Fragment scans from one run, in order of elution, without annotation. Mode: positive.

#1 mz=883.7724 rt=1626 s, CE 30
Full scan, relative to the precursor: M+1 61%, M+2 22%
Trace [0-10%] | 67.054 / 92.007 / 92.012 / 97.101 / 111.117 / 137.132 / 321.894 / 415.260 / 605.547 / 607.553
Minor [10-30%] | 69.070 / 71.085 / 81.070 / 83.085 / 85.101 / 95.085 / 109.101 / 577.517 / 579.532 / 599.502 / 627.526
Dominant [70-100%] | 883.763

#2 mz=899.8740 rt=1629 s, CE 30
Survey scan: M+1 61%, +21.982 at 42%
Major [30-70%] | 67.054 / 69.070 / 71.085 / 88.112 / 92.012 / 96.092 / 109.101 / 151.146 / 323.720 / 382.302 / 403.183 / 418.832 / 421.681 / 459.319 / 584.560 / 586.572 / 617.165 / 697.006
Dominant [70-100%] | 95.086 / 600.590 / 612.590 / 619.559

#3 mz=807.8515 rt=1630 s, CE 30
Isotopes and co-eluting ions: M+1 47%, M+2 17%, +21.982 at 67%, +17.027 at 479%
Minor [10-30%] | 66.095 / 127.159 / 215.206 / 765.963
Major [30-70%] | 57.033 / 74.104 / 85.101 / 92.011 / 103.053 / 130.863 / 233.161 / 270.067 / 503.920 / 544.567 / 704.544 / 740.046
Dominant [70-100%] | 57.070 / 71.085

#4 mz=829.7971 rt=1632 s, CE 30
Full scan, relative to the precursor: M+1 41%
Major [30-70%] | 67.054 / 69.070 / 71.086 / 83.085 / 85.101 / 109.101 / 190.842 / 287.887 / 548.476 / 716.298
Dominant [70-100%] | 81.070 / 95.085 / 549.488 / 556.530 / 558.545

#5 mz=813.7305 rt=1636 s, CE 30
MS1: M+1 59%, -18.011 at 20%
Minor [10-30%] | 82.001 / 279.267 / 440.849
Major [30-70%] | 92.010
Dominant [70-100%] | 813.728

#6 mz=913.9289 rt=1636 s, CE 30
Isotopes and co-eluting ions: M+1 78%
Trace [0-10%] | 71.086 / 92.008 / 92.014 / 211.932
Dominant [70-100%] | 88.112

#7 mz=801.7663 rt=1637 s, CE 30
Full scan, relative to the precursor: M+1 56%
Major [30-70%] | 55.822 / 77.258 / 82.739 / 88.523 / 163.406 / 301.529
Dominant [70-100%] | 102.128 / 631.142

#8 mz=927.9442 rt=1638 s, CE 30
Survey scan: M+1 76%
Trace [0-10%] | 85.101 / 88.112 / 92.010 / 128.858 / 169.923 / 354.724
Dominant [70-100%] | 102.128

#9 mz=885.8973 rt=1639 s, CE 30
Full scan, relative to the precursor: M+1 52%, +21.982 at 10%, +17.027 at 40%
Dominant [70-100%] | 92.008 / 103.139 / 121.062 / 144.968 / 531.235 / 620.644 / 641.576

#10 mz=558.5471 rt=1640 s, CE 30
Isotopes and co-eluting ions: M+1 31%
Minor [10-30%] | 67.054 / 69.070 / 83.085 / 96.092 / 131.920 / 272.129 / 413.663 / 450.479
Major [30-70%] | 57.070 / 60.089 / 71.085 / 81.070 / 85.101 / 95.085 / 109.101
Dominant [70-100%] | 92.012 / 558.544

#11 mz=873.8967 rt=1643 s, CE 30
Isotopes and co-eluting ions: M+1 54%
Trace [0-10%] | 209.803 / 275.036 / 316.173 / 355.340 / 461.831 / 483.003 / 600.595
Minor [10-30%] | 92.009
Dominant [70-100%] | 74.096

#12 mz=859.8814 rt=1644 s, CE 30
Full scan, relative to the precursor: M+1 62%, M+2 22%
Minor [10-30%] | 63.051 / 239.831 / 244.945 / 276.717 / 397.725 / 579.988 / 646.289 / 811.903
Major [30-70%] | 92.010
Dominant [70-100%] | 60.081

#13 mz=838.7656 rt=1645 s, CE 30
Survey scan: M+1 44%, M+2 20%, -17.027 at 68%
Major [30-70%] | 58.966 / 67.054 / 68.001 / 69.055 / 77.050 / 81.070 / 85.101 / 92.011 / 97.101 / 125.041 / 193.779 / 257.962 / 480.562 / 530.661 / 553.505
Dominant [70-100%] | 69.070 / 71.086 / 83.085

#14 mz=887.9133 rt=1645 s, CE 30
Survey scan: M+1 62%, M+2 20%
Trace [0-10%] | 71.085 / 92.008 / 236.744 / 423.191 / 447.894 / 787.982
Dominant [70-100%] | 88.112

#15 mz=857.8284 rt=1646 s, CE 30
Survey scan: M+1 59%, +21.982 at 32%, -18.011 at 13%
Major [30-70%] | 65.966 / 69.070 / 81.069 / 95.085 / 175.882 / 443.221 / 577.518 / 630.726
Dominant [70-100%] | 92.008 / 92.014 / 584.559

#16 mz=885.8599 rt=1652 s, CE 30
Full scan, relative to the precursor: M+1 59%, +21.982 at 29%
Major [30-70%] | 86.110 / 89.008 / 101.120 / 119.847 / 158.888 / 321.861 / 355.747 / 409.261
Dominant [70-100%] | 81.070 / 95.085 / 109.101

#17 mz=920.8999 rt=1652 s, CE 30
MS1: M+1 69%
Trace [0-10%] | 85.101 / 88.112 / 92.013 / 486.389
Dominant [70-100%] | 102.128

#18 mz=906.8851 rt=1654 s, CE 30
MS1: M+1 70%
Trace [0-10%] | 71.085 / 92.009 / 102.128
Dominant [70-100%] | 88.112

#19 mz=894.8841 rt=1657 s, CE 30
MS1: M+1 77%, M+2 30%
Trace [0-10%] | 74.096 / 85.101 / 92.010 / 695.307
Dominant [70-100%] | 102.128

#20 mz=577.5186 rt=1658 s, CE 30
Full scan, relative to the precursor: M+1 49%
Minor [10-30%] | 67.055 / 89.869 / 109.101 / 111.117 / 144.029 / 180.052 / 311.192 / 465.361
Major [30-70%] | 57.070 / 69.070 / 71.086 / 81.070 / 92.011 / 93.070 / 95.085 / 97.101 / 121.101
Dominant [70-100%] | 83.086 / 577.513

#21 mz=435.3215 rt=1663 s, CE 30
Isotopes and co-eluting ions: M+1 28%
Major [30-70%] | 80.077
Dominant [70-100%] | 92.010 / 114.050 / 133.871 / 355.733

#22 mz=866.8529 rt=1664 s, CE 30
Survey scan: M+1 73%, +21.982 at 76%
Trace [0-10%] | 109.995 / 121.074 / 127.144 / 257.206 / 342.859 / 396.249 / 545.962 / 593.266 / 783.417 / 841.006 / 857.265
Minor [10-30%] | 92.008
Dominant [70-100%] | 74.096

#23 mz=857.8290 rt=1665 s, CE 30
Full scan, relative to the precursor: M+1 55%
Minor [10-30%] | 65.907
Major [30-70%] | 64.954 / 71.086 / 81.070 / 83.086 / 92.007 / 95.085 / 394.310
Dominant [70-100%] | 92.012 / 558.545 / 577.513 / 584.559

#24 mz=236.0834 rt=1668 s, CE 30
Trace [0-10%] | 115.915 / 158.068 / 189.221 / 215.258
Minor [10-30%] | 92.012
Dominant [70-100%] | 236.083

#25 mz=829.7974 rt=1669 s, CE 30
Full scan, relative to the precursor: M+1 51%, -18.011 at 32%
Major [30-70%] | 81.070 / 95.086 / 130.136 / 164.825 / 316.222 / 619.498
Dominant [70-100%] | 549.486 / 556.529 / 558.545

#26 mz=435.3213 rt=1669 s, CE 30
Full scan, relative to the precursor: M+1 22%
Major [30-70%] | 88.939 / 301.762 / 333.266
Dominant [70-100%] | 92.007 / 92.012

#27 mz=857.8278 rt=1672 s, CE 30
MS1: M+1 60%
Dominant [70-100%] | 88.849 / 92.009 / 120.500 / 215.422 / 272.585 / 364.991

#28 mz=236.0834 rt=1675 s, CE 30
Trace [0-10%] | 50.851 / 68.154 / 92.010 / 232.935
Dominant [70-100%] | 236.083

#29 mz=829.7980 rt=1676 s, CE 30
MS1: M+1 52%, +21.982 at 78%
Minor [10-30%] | 82.016 / 134.100 / 135.117 / 137.945 / 418.668
Major [30-70%] | 67.054 / 69.070 / 71.085 / 85.101 / 95.085 / 97.101 / 109.101 / 121.101 / 123.116 / 246.133 / 556.528 / 558.546 / 725.038
Dominant [70-100%] | 81.070 / 83.085 / 92.012 / 549.487

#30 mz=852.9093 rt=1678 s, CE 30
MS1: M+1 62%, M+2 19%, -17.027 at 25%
Minor [10-30%] | 77.925 / 120.046 / 143.942 / 168.042
Major [30-70%] | 60.089 / 74.104 / 85.101 / 95.085 / 98.120 / 250.301 / 330.225 / 417.815 / 562.972
Dominant [70-100%] | 71.085 / 572.599

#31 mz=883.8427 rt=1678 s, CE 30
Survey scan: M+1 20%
Minor [10-30%] | 61.908
Major [30-70%] | 81.069 / 83.085 / 85.101 / 92.010 / 109.101 / 144.020 / 213.240 / 332.032 / 402.339 / 580.526 / 609.567 / 610.575 / 748.056 / 752.230
Dominant [70-100%] | 95.085 / 581.542 / 582.540

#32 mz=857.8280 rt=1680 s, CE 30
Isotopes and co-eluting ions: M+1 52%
Major [30-70%] | 62.077 / 71.085 / 83.085 / 92.007 / 99.967 / 103.024 / 188.834 / 445.433 / 543.502 / 545.188 / 672.729 / 700.777 / 779.840
Dominant [70-100%] | 92.012

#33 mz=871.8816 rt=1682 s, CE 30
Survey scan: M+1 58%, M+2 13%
Minor [10-30%] | 174.130 / 229.066 / 272.939
Major [30-70%] | 69.070 / 83.085 / 85.101 / 97.101 / 174.146 / 563.542 / 586.569
Dominant [70-100%] | 71.085 / 92.012

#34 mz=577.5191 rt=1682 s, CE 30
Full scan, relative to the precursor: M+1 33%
Major [30-70%] | 57.070 / 71.085 / 90.889 / 92.013 / 141.107 / 182.079 / 199.806 / 266.127 / 429.900 / 468.529
Dominant [70-100%] | 92.008

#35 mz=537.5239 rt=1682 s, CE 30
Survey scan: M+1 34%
Major [30-70%] | 57.070 / 71.085 / 75.026 / 92.009 / 163.214 / 300.064 / 514.729
Dominant [70-100%] | 93.036 / 282.277

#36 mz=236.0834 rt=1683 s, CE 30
Trace [0-10%] | 50.537 / 59.918 / 60.555 / 61.350 / 70.275 / 79.813 / 86.427 / 92.008 / 94.192 / 122.717 / 140.603
Dominant [70-100%] | 236.083

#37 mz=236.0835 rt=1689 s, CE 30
Trace [0-10%] | 83.915 / 90.028
Minor [10-30%] | 92.008
Dominant [70-100%] | 236.083

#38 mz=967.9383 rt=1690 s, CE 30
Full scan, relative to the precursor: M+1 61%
Minor [10-30%] | 157.835 / 193.977 / 243.155 / 385.017
Major [30-70%] | 81.070 / 83.086 / 92.011 / 95.085 / 97.102 / 459.118
Dominant [70-100%] | 584.558 / 668.650 / 687.623

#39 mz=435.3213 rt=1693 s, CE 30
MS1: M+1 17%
Major [30-70%] | 59.918 / 67.949 / 169.810
Dominant [70-100%] | 92.010

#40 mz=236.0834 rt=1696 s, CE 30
Trace [0-10%] | 53.933 / 55.948
Dominant [70-100%] | 236.083

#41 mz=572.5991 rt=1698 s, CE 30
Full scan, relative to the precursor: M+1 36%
Major [30-70%] | 87.034 / 89.027 / 250.232 / 282.133 / 291.912 / 440.051 / 520.400
Dominant [70-100%] | 57.034 / 57.070 / 71.086 / 85.101 / 92.006 / 92.013

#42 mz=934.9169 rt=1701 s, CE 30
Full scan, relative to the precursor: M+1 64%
Trace [0-10%] | 75.096 / 144.017 / 280.966 / 487.300 / 667.906
Minor [10-30%] | 92.011
Dominant [70-100%] | 88.112

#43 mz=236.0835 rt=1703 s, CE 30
Trace [0-10%] | 204.023 / 223.118 / 224.200
Minor [10-30%] | 92.009
Dominant [70-100%] | 236.083

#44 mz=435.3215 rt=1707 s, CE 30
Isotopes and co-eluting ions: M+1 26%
Major [30-70%] | 144.096 / 202.979
Dominant [70-100%] | 92.010 / 432.783

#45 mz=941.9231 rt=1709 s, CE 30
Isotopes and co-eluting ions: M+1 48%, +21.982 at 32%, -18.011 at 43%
Minor [10-30%] | 81.951 / 97.101 / 221.029 / 437.229
Major [30-70%] | 81.070 / 83.085 / 92.007 / 95.085 / 355.385 / 483.663 / 584.561 / 642.642 / 670.672
Dominant [70-100%] | 556.525 / 661.606

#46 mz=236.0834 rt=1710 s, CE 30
Trace [0-10%] | 91.115 / 134.038 / 144.022
Dominant [70-100%] | 236.083

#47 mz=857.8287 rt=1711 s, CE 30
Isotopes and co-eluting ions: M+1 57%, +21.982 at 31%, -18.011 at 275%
Major [30-70%] | 68.930 / 127.121 / 256.242 / 298.962 / 305.064 / 327.195 / 328.837 / 475.442 / 625.983
Dominant [70-100%] | 577.519 / 835.435 / 848.188

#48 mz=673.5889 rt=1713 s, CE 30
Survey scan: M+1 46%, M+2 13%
Dominant [70-100%] | 61.947 / 80.965 / 82.955 / 92.011 / 103.043 / 508.169

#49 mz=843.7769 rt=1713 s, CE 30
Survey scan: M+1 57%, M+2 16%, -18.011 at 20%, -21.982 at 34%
Minor [10-30%] | 85.101 / 88.944 / 102.921 / 147.105 / 193.203 / 249.046 / 296.690
Major [30-70%] | 92.009
Dominant [70-100%] | 843.782

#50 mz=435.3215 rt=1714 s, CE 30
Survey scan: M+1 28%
Dominant [70-100%] | 102.962 / 103.863 / 174.226 / 359.356

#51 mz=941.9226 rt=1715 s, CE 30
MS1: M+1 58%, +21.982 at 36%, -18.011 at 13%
Major [30-70%] | 92.010 / 102.128 / 112.067 / 331.940 / 649.909 / 661.608 / 670.666 / 675.802 / 909.168
Dominant [70-100%] | 556.534

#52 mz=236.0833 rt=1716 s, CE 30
Trace [0-10%] | 56.327 / 58.486 / 65.732 / 77.768 / 130.117 / 136.479 / 181.344
Dominant [70-100%] | 236.083

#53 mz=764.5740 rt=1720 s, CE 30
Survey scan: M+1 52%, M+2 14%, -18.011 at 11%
Trace [0-10%] | 146.901 / 354.952 / 484.022
Dominant [70-100%] | 102.128

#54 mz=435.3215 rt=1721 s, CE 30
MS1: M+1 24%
Dominant [70-100%] | 54.904 / 92.009 / 97.102 / 149.023 / 217.095 / 321.393

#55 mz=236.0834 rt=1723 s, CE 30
Trace [0-10%] | 92.010 / 99.997 / 101.079
Dominant [70-100%] | 236.083

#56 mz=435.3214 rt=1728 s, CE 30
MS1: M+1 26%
Major [30-70%] | 58.182
Dominant [70-100%] | 51.888 / 60.733 / 64.397 / 82.459 / 92.544 / 104.437 / 133.042 / 252.553 / 282.524

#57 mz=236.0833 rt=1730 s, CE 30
Trace [0-10%] | 58.006 / 92.009
Dominant [70-100%] | 236.083

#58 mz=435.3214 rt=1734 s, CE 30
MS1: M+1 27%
Minor [10-30%] | 73.951 / 92.014 / 145.875 / 188.957 / 316.728 / 330.791
Dominant [70-100%] | 92.009

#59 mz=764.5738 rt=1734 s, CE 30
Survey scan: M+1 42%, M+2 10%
Trace [0-10%] | 98.005 / 111.925 / 150.155 / 258.026 / 266.822 / 330.651 / 338.790 / 436.294 / 447.138 / 474.177 / 495.902
Minor [10-30%] | 92.008
Dominant [70-100%] | 102.128

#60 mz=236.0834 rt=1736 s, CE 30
Trace [0-10%] | 100.976 / 114.081 / 222.110
Dominant [70-100%] | 236.083

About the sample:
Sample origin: Mus musculus
Mass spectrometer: Thermo Q Exactive Orbitrap
Strain: 3T3-L1
Genotype: Bckdha knockout
Dose: 100 uM
Time: 96 h
Cobalamin: 500 nM
Treatment: iso-FA 16:0[D7] tracer
Material: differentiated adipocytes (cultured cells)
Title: Quantifying acyl-chain diversity in isobaric compound lipids containing monomethyl branched-chain fatty acids
Repository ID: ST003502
